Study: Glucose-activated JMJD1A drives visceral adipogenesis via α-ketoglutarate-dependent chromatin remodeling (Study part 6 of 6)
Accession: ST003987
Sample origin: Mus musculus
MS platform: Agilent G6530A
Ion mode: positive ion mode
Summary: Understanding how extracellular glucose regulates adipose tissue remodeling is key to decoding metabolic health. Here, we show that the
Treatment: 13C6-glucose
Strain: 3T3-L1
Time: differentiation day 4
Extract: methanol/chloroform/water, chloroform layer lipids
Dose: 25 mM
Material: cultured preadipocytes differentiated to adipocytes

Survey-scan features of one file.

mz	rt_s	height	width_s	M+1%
776.676	875	3.7e3	5	52
712.646	875	7.1e3	6	42
129.101	877	1.3e3	76	-
738.660	878	2.8e4	6	39
764.678	882	8.3e4	5	39
504.511	883	2.9e3	5	36
790.695	886	1.3e5	5	43
793.701	886	1.1e4	5	44
795.636	886	4.1e3	5	54
817.702	886	2.0e3	5	76
812.654	886	1.8e3	6	65
726.659	886	1.8e3	6	42
752.673	889	8.5e3	6	40
550.593	892	8.6e3	5	34
778.690	894	3.5e4	5	39
816.707	896	2.5e3	9	-
804.709	898	2.6e4	5	48
740.676	898	8.8e3	6	41
807.717	898	3.7e3	6	47
766.694	902	1.4e5	5	38
551.587	902	1.3e3	5	40
805.732	905	1.4e3	4	-
792.711	906	4.8e5	5	46
799.730	906	2.5e3	6	58
803.739	906	1.5e3	5	-
754.690	910	2.4e3	7	-
818.730	910	5.2e5	6	52
821.735	910	6.9e4	5	36
825.744	910	4.2e3	5	59
846.745	910	3.8e3	7	-
845.734	910	3.2e3	8	-
829.756	910	2.1e3	6	-
831.759	910	1.5e3	5	-
832.751	911	1.4e3	7	-
892.737	912	1.6e3	5	70
755.691	912	1.2e3	7	-
532.542	913	1.3e3	6	41
780.710	915	5.0e4	5	39
868.738	916	1.7e3	10	66
815.750	919	1.3e3	7	70
806.727	920	1.7e5	6	45
844.737	920	4.7e3	9	-
811.742	921	2.6e3	9	64
832.743	924	3.9e4	5	47
768.709	924	3.8e4	5	38
835.749	924	5.1e3	6	55
794.727	929	4.8e5	6	46
801.742	930	2.0e3	6	56
827.761	934	5.7e3	7	63
831.773	934	2.9e3	7	-
833.774	934	2.0e3	5	-
820.747	935	9.5e5	7	53
894.753	936	2.7e3	6	58
862.781	936	1.3e3	9	66
846.759	940	2.9e5	7	51
849.768	940	3.9e4	6	40
782.722	940	1.1e4	6	43
855.783	940	1.4e3	7	51
874.775	940	2.1e3	9	44
870.751	941	2.6e3	7	62
808.743	945	1.6e5	6	44
896.768	946	2.7e3	7	58
841.776	950	1.3e3	7	72
834.757	950	1.1e5	6	46
171.148	950	2.4e3	22	-
130.159	950	1.3e3	107	-
872.767	952	3.3e3	11	67
862.775	953	2.0e3	11	-
860.771	955	1.0e4	7	57
863.779	955	2.1e3	8	-
796.742	956	1.4e5	5	41
822.760	961	7.9e5	7	53
829.775	961	2.9e3	7	65
831.784	961	2.3e3	7	54
864.790	961	1.4e3	15	-
896.768	963	1.7e3	6	-
856.795	966	1.6e3	9	-
848.777	967	5.5e5	7	53
857.800	967	1.8e3	8	63
855.791	968	3.1e3	8	-
922.786	969	1.5e3	9	58
874.791	973	7.9e4	7	50
877.794	973	1.1e4	7	39
810.755	974	2.2e4	7	47
898.785	975	3.3e3	8	56
836.773	979	6.6e4	6	45
924.798	981	2.0e3	8	69
862.789	985	2.1e4	7	50
900.797	986	1.5e3	19	-
806.757	986	1.4e3	9	63
888.799	991	1.7e3	9	74
824.774	993	2.1e5	6	45
850.794	999	3.6e5	7	50
876.803	1005	1.5e5	7	50
187.129	1005	1.4e3	5	-
902.816	1011	1.5e4	8	60
905.824	1011	2.6e3	9	51
838.787	1014	4.2e3	9	49
926.814	1017	1.6e3	8	70
864.798	1020	5.3e3	9	56
537.521	1021	1.6e3	15	-
808.774	1022	2.5e3	8	57
535.507	1024	1.7e3	13	45
890.816	1026	1.8e3	9	58
835.789	1027	1.2e3	11	-
834.788	1029	2.0e3	10	-
852.801	1036	1.5e4	7	50
369.351	1040	4.2e3	17	-
370.354	1042	1.3e3	15	-
878.818	1042	2.8e4	8	53
904.833	1050	8.8e3	9	52
130.160	1058	1.3e3	17	10
537.522	1064	3.8e3	11	34
836.802	1069	3.0e3	9	51
563.539	1072	2.3e3	15	-
862.817	1076	2.0e3	11	71
906.845	1095	1.5e3	12	-
369.351	1100	1.1e4	14	29
187.127	1124	1.8e3	340	-
